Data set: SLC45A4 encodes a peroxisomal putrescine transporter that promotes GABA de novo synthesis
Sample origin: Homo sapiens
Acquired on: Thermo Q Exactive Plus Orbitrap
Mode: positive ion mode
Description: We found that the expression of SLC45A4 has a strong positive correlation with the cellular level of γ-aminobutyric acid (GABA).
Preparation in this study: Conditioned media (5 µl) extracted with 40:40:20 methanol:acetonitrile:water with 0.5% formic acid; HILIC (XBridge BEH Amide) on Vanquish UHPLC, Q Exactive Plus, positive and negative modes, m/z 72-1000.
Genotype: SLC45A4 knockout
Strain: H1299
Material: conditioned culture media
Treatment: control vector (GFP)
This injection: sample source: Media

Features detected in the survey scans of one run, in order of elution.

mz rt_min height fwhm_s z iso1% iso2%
198.149 6.83 4.2e4 7 - - -
159.970 6.84 9.4e4 41 - - -
76.076 6.84 4.5e4 70 - - -
98.072 6.84 8.0e4 415 - - -
592.940 6.84 7.2e4 6 1 55 -
242.053 6.84 6.5e4 39 - - -
317.209 6.85 5.3e4 34 - - -
141.102 6.85 4.3e4 11 - - -
309.218 6.85 4.2e4 6 - - -
584.357 6.86 5.8e4 3 - - -
139.018 6.86 5.0e4 34 - - -
278.132 6.86 4.3e4 12 - - -
305.146 6.86 4.2e4 6 - - -
302.197 6.87 4.4e4 11 - - -
200.034 6.87 6.4e4 28 - - -
225.196 6.87 4.2e4 4 - - -
201.997 6.88 6.1e4 40 - - -
310.222 6.88 5.6e4 404 - - -
260.044 6.89 5.6e4 34 - - -
176.092 6.90 6.7e4 12 - - -
256.024 6.90 6.2e4 20 - - -
264.144 6.90 4.9e4 119 - - -
88.040 6.90 4.8e4 3 - - -
284.186 6.90 6.1e4 113 - - -
125.082 6.90 4.8e4 13 - - -
323.197 6.90 4.2e4 3 - - -
206.078 6.91 1.0e5 38 - - -
478.860 6.91 8.1e4 11 - - -
218.034 6.91 6.5e4 27 - - -
222.149 6.91 4.1e4 3 - - -
202.001 6.91 1.3e5 42 - - -
84.064 6.91 1.1e5 516 - - -
593.938 6.91 5.7e4 5 - - -
437.291 6.91 4.3e4 9 - - -
194.103 6.92 2.3e5 14 - - -
182.032 6.92 2.2e5 42 - - -
240.028 6.92 1.5e5 40 - - -
366.140 6.92 9.1e4 37 - - -
185.021 6.92 8.9e4 40 - - -
338.108 6.92 8.5e4 37 - - -
242.023 6.92 6.3e4 33 - - -
574.938 6.92 6.1e4 9 - - -
529.923 6.92 5.1e4 7 - - -
326.217 6.92 4.8e4 9 - - -
202.144 6.92 4.7e4 10 - - -
685.849 6.92 4.6e4 6 - - -
301.213 6.92 4.4e4 18 - - -
264.254 6.92 4.2e4 13 - - -
129.077 6.92 1.8e5 47 - - -
100.087 6.92 1.2e5 48 - - -
533.885 6.92 6.3e4 7 - - -
350.327 6.92 5.1e4 126 - - -
168.077 6.92 4.9e4 8 - - -
183.010 6.92 4.6e4 33 - - -
169.002 6.92 4.4e4 38 - - -
274.274 6.93 7.4e4 152 - - -
576.911 6.93 2.1e5 10 - - -
567.942 6.93 1.5e5 11 - - -
586.964 6.93 1.1e5 10 - - -
495.869 6.93 1.1e5 8 - - -
182.103 6.93 1.0e5 13 - - -
406.280 6.93 1.0e5 25 - - -
612.944 6.93 8.6e4 6 - - -
540.890 6.93 5.4e4 9 - - -
668.823 6.93 5.3e4 7 - - -
139.050 6.94 2.1e5 58 - - -
595.934 6.94 2.0e5 7 - - -
619.882 6.94 1.7e5 11 - - -
550.914 6.94 1.3e5 12 - - -
512.896 6.94 1.3e5 10 - - -
256.014 6.94 1.1e5 16 - - -
556.885 6.94 1.0e5 10 - - -
393.298 6.94 9.8e4 37 - - -
799.766 6.94 6.0e4 7 - - -
262.113 6.94 5.6e4 54 - - -
165.076 6.94 5.5e4 11 - - -
584.357 6.94 4.9e4 8 - - -
208.133 6.94 4.6e4 21 - - -
399.178 6.95 7.1e4 21 - - -
178.994 6.95 5.1e4 37 - - -
222.113 6.95 4.9e4 41 - - -
182.139 6.95 4.8e4 63 - - -
564.360 6.95 4.7e4 8 - - -
198.149 6.95 4.1e4 4 - - -
115.062 6.95 1.0e5 81 - - -
323.197 6.96 4.6e4 15 - - -
256.155 6.96 4.3e4 19 - - -
164.030 6.96 6.2e4 23 - - -
342.213 6.96 4.8e4 17 - - -
74.061 6.97 1.0e5 27 - - -
245.113 6.97 7.2e4 8 - - -
141.066 6.97 6.8e4 44 - - -
155.076 6.97 4.9e4 40 - - -
318.264 6.97 4.5e4 42 - - -
186.113 6.97 5.0e4 68 - - -
89.055 6.97 4.4e4 41 - - -
121.069 6.99 6.6e4 18 - - -
250.995 6.99 6.8e4 26 - - -
229.987 6.99 5.4e4 8 - - -
385.210 6.99 4.6e4 42 - - -
